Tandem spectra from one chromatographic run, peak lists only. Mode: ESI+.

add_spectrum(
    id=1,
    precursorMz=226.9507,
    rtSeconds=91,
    peaks=[(107.047,5),(108.986,20),(112.113,7),(139.072,5),(144.945,6),(158.965,100),(159.966,10),(160.070,4),(161.030,7),(187.141,4),(210.132,4),(225.234,6)]
)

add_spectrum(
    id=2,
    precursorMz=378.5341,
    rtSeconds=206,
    peaks=[(98.061,12),(110.069,100),(120.079,33),(125.069,16),(125.999,13),(129.066,21),(129.102,90),(130.063,12),(132.103,14),(136.076,23),(139.981,15),(148.075,15),(156.074,29),(157.078,13),(163.083,12),(165.102,13),(167.082,28),(174.958,15),(175.121,13),(181.135,17),(183.148,12),(190.074,13),(197.128,39),(213.088,13),(217.131,16),(231.099,18),(233.127,20),(244.175,20),(251.148,12),(261.122,14),(299.671,14),(308.287,15),(337.185,28),(366.258,13),(370.210,17),(375.755,14)]
)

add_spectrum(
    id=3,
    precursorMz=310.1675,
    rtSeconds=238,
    peaks=[(104.051,73),(120.079,15),(129.101,21),(130.085,9),(147.112,26),(217.133,21),(218.137,4),(226.156,12),(244.165,100),(245.128,10),(245.145,7),(245.169,8),(286.166,6),(308.104,7)]
)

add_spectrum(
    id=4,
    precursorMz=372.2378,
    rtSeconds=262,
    peaks=[(101.106,2),(102.053,4),(104.051,4),(120.079,2),(126.101,2),(129.101,5),(130.085,2),(147.112,6),(159.092,4),(167.082,28),(168.085,2),(185.092,14),(188.071,5),(205.097,2),(215.085,5),(217.133,9),(223.157,3),(226.155,5),(233.096,13),(242.197,2),(243.080,2),(244.165,38),(245.130,4),(245.149,5),(245.168,5),(261.090,2),(279.198,26),(279.700,7),(340.133,2),(342.712,2),(363.724,2),(372.238,100)]
)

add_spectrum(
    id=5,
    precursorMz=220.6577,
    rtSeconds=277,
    peaks=[(97.074,15),(101.021,12),(105.067,20),(106.030,9),(106.047,10),(106.061,10),(107.070,12),(113.068,13),(116.083,13),(119.048,30),(120.080,56),(121.062,47),(122.070,10),(124.111,14),(125.116,8),(130.095,15),(131.049,8),(132.079,15),(143.072,14),(148.978,9),(159.099,8),(160.113,10),(165.054,70),(168.107,9),(172.111,100),(173.114,12),(175.042,9),(178.126,10),(189.139,23),(201.138,9),(205.096,8),(207.027,11),(217.103,14),(217.134,29),(218.138,21),(218.194,8)]
)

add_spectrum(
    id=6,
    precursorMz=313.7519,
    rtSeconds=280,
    peaks=[(114.090,83),(115.093,8),(120.079,4),(142.085,100),(143.088,7),(150.129,6),(171.150,7),(185.165,22),(188.176,31),(196.133,10),(213.160,50),(214.163,6),(220.167,11),(227.175,8),(301.260,17),(313.752,21)]
)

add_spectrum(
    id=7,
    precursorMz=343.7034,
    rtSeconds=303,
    peaks=[(112.085,17),(114.090,4),(120.079,10),(127.085,5),(142.096,29),(155.080,7),(156.094,12),(157.108,9),(169.108,16),(183.149,5),(186.135,8),(197.103,14),(214.130,55),(215.132,5),(217.133,6),(229.154,100),(230.157,10),(311.183,12)]
)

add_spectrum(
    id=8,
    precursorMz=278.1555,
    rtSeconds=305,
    peaks=[(95.083,8),(97.065,7),(98.100,7),(103.052,9),(105.032,7),(112.086,8),(113.082,8),(120.078,44),(126.102,8),(127.085,29),(132.074,12),(132.100,7),(141.071,9),(141.096,10),(143.070,10),(149.097,10),(152.053,8),(166.083,20),(169.132,12),(171.153,7),(175.085,14),(180.120,7),(186.096,9),(199.143,8),(200.138,17),(201.048,11),(203.119,20),(214.129,9),(228.135,21),(229.141,8),(231.112,100),(232.114,10),(248.895,8),(256.148,7),(263.142,7),(275.115,8)]
)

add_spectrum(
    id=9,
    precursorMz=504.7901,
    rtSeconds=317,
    peaks=[(116.069,43),(120.079,24),(177.103,9),(183.151,7),(184.076,14),(185.165,12),(201.122,10),(212.101,8),(213.085,13),(213.120,7),(213.160,7),(226.118,10),(227.102,8),(229.097,39),(229.154,40),(230.114,100),(231.116,19),(235.119,35),(244.128,12),(245.128,13),(247.111,10),(302.149,7),(314.169,9),(339.202,8),(393.708,10),(401.234,8),(445.281,13),(468.245,11),(489.285,7),(491.275,7),(499.699,7),(501.296,16),(501.338,20),(502.274,9),(503.210,10),(503.278,8)]
)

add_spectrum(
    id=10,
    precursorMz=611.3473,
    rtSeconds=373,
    peaks=[(116.069,6),(197.126,4),(245.113,100),(246.116,12),(295.188,6),(296.196,7),(321.143,33),(322.147,7),(395.265,8),(583.323,8),(611.347,5)]
)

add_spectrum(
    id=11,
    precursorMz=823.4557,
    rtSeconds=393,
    peaks=[(126.054,5),(147.075,7),(155.080,7),(183.149,12),(185.093,5),(195.076,5),(200.139,14),(211.145,15),(213.086,5),(228.135,6),(229.155,6),(230.112,5),(244.129,95),(245.132,11),(252.134,6),(263.138,29),(264.142,7),(310.211,6),(337.224,15),(338.220,5),(356.223,8),(360.191,100),(361.194,25),(365.218,6),(429.213,16),(435.265,5),(440.251,7),(457.207,11),(553.334,49),(554.339,9),(707.392,27),(707.893,22),(708.396,10),(793.422,9),(821.419,30),(823.457,27)]
)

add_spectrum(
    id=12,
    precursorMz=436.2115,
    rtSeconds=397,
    peaks=[(105.032,79),(116.069,23),(120.079,100),(121.082,31),(123.041,25),(132.099,22),(133.083,16),(146.059,19),(147.075,23),(149.022,51),(165.048,67),(166.085,79),(167.045,17),(169.134,61),(188.070,20),(195.114,19),(197.128,76),(217.133,17),(229.086,87),(245.126,16),(247.167,17),(254.117,20),(254.197,17),(259.843,18),(263.138,26),(269.137,19),(271.134,25),(294.185,16),(296.196,51),(336.194,15),(342.175,23),(353.150,17),(393.249,17),(395.263,63),(418.203,35),(419.200,16)]
)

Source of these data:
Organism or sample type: Photorhabdus
Instrument: impact
Study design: UPLC-HRMS screen of 30 entomopathogenic bacterial strains of the genera Xenorhabdus and Photorhabdus. Culture extracts of each strain were measured alongside blanks and medium controls to compare their metabolite profiles.
Preparation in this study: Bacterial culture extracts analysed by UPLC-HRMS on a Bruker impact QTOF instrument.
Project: Xenorhabdus Photorhabdus GoetheUni
MassIVE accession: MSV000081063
